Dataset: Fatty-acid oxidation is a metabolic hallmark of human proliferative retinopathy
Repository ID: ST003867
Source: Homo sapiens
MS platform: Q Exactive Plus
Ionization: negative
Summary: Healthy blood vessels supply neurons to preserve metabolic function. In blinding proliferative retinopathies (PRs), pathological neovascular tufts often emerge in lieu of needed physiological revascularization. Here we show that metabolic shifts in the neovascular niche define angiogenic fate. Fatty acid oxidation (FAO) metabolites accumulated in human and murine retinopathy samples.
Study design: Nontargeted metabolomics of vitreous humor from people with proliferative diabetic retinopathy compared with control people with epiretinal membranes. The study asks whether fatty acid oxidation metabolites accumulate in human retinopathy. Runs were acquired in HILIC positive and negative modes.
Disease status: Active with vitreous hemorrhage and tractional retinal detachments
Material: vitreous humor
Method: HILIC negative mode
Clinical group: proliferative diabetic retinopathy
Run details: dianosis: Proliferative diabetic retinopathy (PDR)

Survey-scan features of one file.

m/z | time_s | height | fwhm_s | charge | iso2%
89.024 | 39 | 1.4e6 | 5 | - | -
141.001 | 39 | 1.8e5 | 6 | - | -
89.024 | 39 | 1.4e6 | 1 | - | -
175.054 | 39 | 1.3e5 | 6 | - | -
119.017 | 40 | 8.5e5 | 2 | - | -
110.993 | 40 | 3.0e5 | 4 | - | -
175.037 | 40 | 1.9e5 | 1 | - | -
119.017 | 41 | 9.7e5 | 7 | - | -
188.971 | 41 | 8.0e5 | 52 | - | -
175.051 | 41 | 2.6e5 | 9 | - | -
233.924 | 41 | 1.8e5 | 39 | - | -
174.962 | 41 | 1.6e5 | 42 | - | -
221.085 | 41 | 1.6e5 | 28 | - | -
299.063 | 41 | 7.2e5 | 45 | - | -
110.993 | 41 | 2.9e5 | 3 | - | -
211.010 | 41 | 2.1e5 | 47 | - | -
100.934 | 42 | 8.8e5 | 1 | - | -
212.058 | 42 | 1.8e5 | 7 | - | -
89.024 | 44 | 1.5e6 | 4 | - | -
96.009 | 44 | 1.6e5 | 1 | - | -
78.967 | 44 | 1.3e5 | 2 | - | -
100.934 | 44 | 1.0e6 | 4 | - | -
232.925 | 44 | 9.1e5 | 52 | - | -
175.036 | 44 | 2.3e5 | 4 | - | -
175.036 | 45 | 2.7e5 | 5 | - | -
174.955 | 46 | 7.3e5 | 57 | - | -
260.956 | 46 | 2.8e5 | 43 | - | -
170.960 | 46 | 2.0e5 | 40 | - | -
292.891 | 46 | 1.5e5 | 9 | - | -
130.944 | 46 | 4.1e5 | 3 | - | -
89.024 | 47 | 1.5e6 | 4 | - | -
253.021 | 47 | 1.1e6 | 56 | - | -
141.001 | 47 | 1.7e5 | 5 | - | -
110.993 | 47 | 3.3e5 | 4 | - | -
119.017 | 47 | 9.3e5 | 2 | - | -
158.912 | 47 | 3.1e5 | 35 | - | -
175.036 | 47 | 2.8e5 | 7 | - | -
208.935 | 47 | 2.3e5 | 40 | - | -
286.046 | 47 | 1.9e5 | 42 | - | -
289.073 | 48 | 1.4e5 | 26 | - | -
110.993 | 48 | 3.1e5 | 1 | - | -
187.973 | 49 | 1.3e6 | 52 | - | -
246.940 | 49 | 7.0e5 | 46 | - | -
155.002 | 49 | 4.0e5 | 34 | - | -
212.061 | 49 | 3.8e5 | 16 | - | -
215.005 | 49 | 2.6e5 | 48 | - | -
175.036 | 50 | 2.4e5 | 6 | - | -
187.977 | 50 | 1.8e5 | 30 | - | -
95.980 | 50 | 2.0e5 | 24 | - | -
141.001 | 51 | 1.5e5 | 4 | - | -
100.934 | 51 | 9.2e5 | 3 | - | -
113.022 | 51 | 6.4e5 | 2 | - | -
130.944 | 51 | 4.4e5 | 5 | - | -
254.020 | 51 | 1.3e5 | 2 | - | -
110.993 | 51 | 3.0e5 | 3 | - | -
176.976 | 51 | 1.9e5 | 37 | - | -
175.051 | 52 | 2.7e5 | 12 | - | -
89.024 | 52 | 1.5e6 | 4 | - | -
177.040 | 52 | 1.2e6 | 3 | - | -
330.998 | 52 | 2.0e5 | 46 | - | -
115.921 | 52 | 1.9e5 | 26 | - | -
110.993 | 53 | 2.8e5 | 2 | - | -
141.001 | 53 | 1.7e5 | 6 | - | -
105.989 | 53 | 1.7e5 | 18 | - | -
383.120 | 54 | 1.8e5 | 35 | - | -
173.958 | 54 | 9.6e5 | 57 | - | -
119.017 | 55 | 1.0e6 | 6 | - | -
100.934 | 55 | 9.4e5 | 2 | - | -
156.944 | 55 | 2.7e5 | 40 | - | -
287.044 | 55 | 1.8e5 | 7 | - | -
397.136 | 55 | 1.3e5 | 2 | - | -
78.967 | 55 | 1.3e5 | 6 | - | -
175.037 | 55 | 2.9e5 | 2 | - | -
447.135 | 56 | 1.3e5 | 3 | - | -
212.058 | 56 | 2.1e5 | 3 | - | -
100.934 | 57 | 9.8e5 | 1 | - | -
695.316 | 57 | 4.8e5 | 3 | 1 | 15
89.024 | 57 | 1.4e6 | 5 | - | -
110.993 | 58 | 3.2e5 | 3 | - | -
100.934 | 58 | 1.0e6 | 2 | - | -
201.989 | 58 | 3.8e5 | 45 | - | -
165.041 | 58 | 3.1e5 | 4 | - | -
313.079 | 58 | 1.9e5 | 5 | - | -
78.967 | 58 | 1.5e5 | 4 | - | -
212.059 | 59 | 1.8e5 | 3 | - | -
141.001 | 59 | 1.7e5 | 3 | - | -
157.123 | 59 | 5.9e5 | 9 | 1 | -
91.022 | 59 | 1.4e5 | 2 | - | -
100.934 | 60 | 9.4e5 | 6 | - | -
367.213 | 60 | 2.5e5 | 2 | 1 | -
186.114 | 60 | 1.9e5 | 3 | - | -
221.155 | 60 | 1.4e5 | 5 | - | -
99.045 | 60 | 9.5e5 | 1 | - | -
239.060 | 60 | 8.1e5 | 2 | - | -
223.028 | 60 | 3.6e5 | 3 | - | -
233.166 | 60 | 2.2e5 | 2 | - | -
134.973 | 60 | 1.4e5 | 3 | - | -
242.176 | 60 | 3.1e5 | 6 | - | -
169.087 | 60 | 1.7e5 | 6 | - | -
287.213 | 60 | 1.4e5 | 2 | - | -
97.066 | 60 | 3.2e5 | 12 | - | -
175.051 | 60 | 2.6e5 | 8 | - | -
357.192 | 60 | 2.0e5 | 4 | - | -
313.166 | 60 | 1.9e5 | 3 | - | -
167.071 | 60 | 1.5e5 | 5 | - | -
431.229 | 60 | 1.3e5 | 4 | - | -
299.150 | 61 | 2.1e5 | 7 | - | -
311.150 | 61 | 1.3e5 | 3 | - | -
205.054 | 61 | 2.3e5 | 58 | - | -
174.059 | 61 | 2.2e5 | 15 | - | -
313.129 | 61 | 1.7e5 | 6 | - | -
225.114 | 61 | 1.3e5 | 4 | - | -
155.071 | 61 | 6.7e5 | 13 | - | -
113.061 | 61 | 5.8e5 | 12 | - | -
185.082 | 61 | 4.6e5 | 12 | - | -
317.161 | 61 | 3.1e5 | 12 | - | -
202.054 | 61 | 1.9e5 | 6 | - | -
267.091 | 61 | 1.8e5 | 31 | - | -
259.155 | 61 | 1.8e5 | 7 | - | -
257.139 | 61 | 1.6e5 | 7 | - | -
414.255 | 61 | 1.5e5 | 4 | - | -
343.177 | 61 | 1.4e5 | 7 | - | -
201.026 | 61 | 1.3e5 | 7 | - | -
285.101 | 62 | 1.4e6 | 59 | - | -
139.077 | 62 | 2.0e5 | 13 | - | -
387.203 | 62 | 2.0e5 | 5 | - | -
253.108 | 62 | 1.9e5 | 8 | - | -
285.134 | 62 | 1.9e5 | 6 | - | -
127.051 | 62 | 1.4e5 | 4 | - | -
119.017 | 62 | 1.1e6 | 13 | - | -
487.306 | 62 | 1.1e6 | 12 | 1 | 30
271.085 | 62 | 7.7e5 | 53 | - | -
208.069 | 62 | 6.3e5 | 64 | - | -
299.117 | 62 | 5.1e5 | 44 | - | -
127.001 | 62 | 4.6e5 | 55 | - | -
99.006 | 62 | 4.5e5 | 64 | - | -
433.297 | 62 | 3.7e5 | 13 | - | -
351.094 | 62 | 3.3e5 | 47 | - | -
205.160 | 62 | 3.2e5 | 25 | - | -
416.270 | 62 | 2.9e5 | 16 | - | -
407.281 | 62 | 2.7e5 | 12 | - | -
192.070 | 62 | 2.5e5 | 13 | - | -
195.051 | 62 | 2.3e5 | 16 | - | -
315.145 | 62 | 2.1e5 | 13 | - | -
111.045 | 62 | 2.1e5 | 13 | - | -
497.335 | 62 | 1.9e5 | 6 | - | -
220.065 | 62 | 1.7e5 | 10 | - | -
243.124 | 62 | 1.6e5 | 11 | - | -
583.282 | 62 | 1.6e5 | 4 | - | -
97.029 | 62 | 1.5e5 | 13 | - | -
255.124 | 62 | 1.4e5 | 6 | - | -
375.203 | 62 | 1.3e5 | 10 | - | -
87.045 | 62 | 1.3e5 | 6 | - | -
267.124 | 62 | 1.3e5 | 4 | - | -
527.345 | 62 | 1.2e6 | 6 | - | -
511.348 | 62 | 6.4e5 | 4 | 1 | -
329.161 | 62 | 3.4e5 | 12 | - | -
194.053 | 62 | 2.7e5 | 29 | - | -
512.307 | 62 | 1.6e5 | 5 | - | -
445.245 | 62 | 1.4e5 | 2 | - | -
291.102 | 62 | 1.3e5 | 4 | - | -
309.171 | 62 | 1.9e5 | 7 | - | -
225.171 | 62 | 1.6e5 | 3 | - | -
262.231 | 62 | 1.4e5 | 19 | - | -
195.103 | 62 | 1.4e5 | 4 | - | -
514.324 | 63 | 1.0e6 | 12 | - | -
271.119 | 63 | 5.0e5 | 12 | - | -
286.105 | 63 | 1.8e5 | 2 | - | -
511.315 | 63 | 1.4e6 | 7 | 1 | -
271.166 | 63 | 1.0e6 | 10 | - | -
142.020 | 63 | 6.3e5 | 10 | - | -
257.046 | 63 | 4.0e5 | 64 | - | -
177.047 | 63 | 3.7e5 | 58 | - | -
528.348 | 63 | 3.3e5 | 4 | - | -
373.187 | 63 | 2.2e5 | 8 | - | -
331.140 | 63 | 1.7e5 | 12 | - | -
331.177 | 63 | 1.5e5 | 10 | - | -
225.152 | 64 | 2.0e5 | 4 | - | -
130.944 | 64 | 5.1e5 | 18 | - | -
473.218 | 64 | 5.1e5 | 11 | - | -
201.077 | 64 | 5.0e5 | 11 | - | -
515.328 | 64 | 3.2e5 | 11 | - | -
257.103 | 64 | 2.9e5 | 12 | - | -
137.061 | 64 | 1.6e5 | 12 | - | -
343.140 | 64 | 1.6e5 | 4 | - | -
301.130 | 64 | 1.5e5 | 12 | - | -
175.053 | 64 | 1.3e5 | 4 | - | -
247.170 | 64 | 1.2e6 | 12 | 1 | -
241.108 | 64 | 2.6e5 | 13 | - | -
212.061 | 65 | 2.6e5 | 8 | - | -
272.170 | 65 | 1.8e5 | 8 | - | -
259.119 | 65 | 1.6e5 | 2 | - | -
199.171 | 65 | 1.4e5 | 22 | - | -
156.013 | 65 | 1.1e6 | 61 | - | -
217.003 | 65 | 4.0e5 | 14 | - | -
246.995 | 65 | 1.9e5 | 44 | - | -
113.022 | 65 | 7.5e5 | 36 | - | -
153.092 | 65 | 1.4e5 | 4 | - | -
89.025 | 65 | 1.2e6 | 2 | - | -
159.066 | 66 | 2.1e5 | 11 | - | -
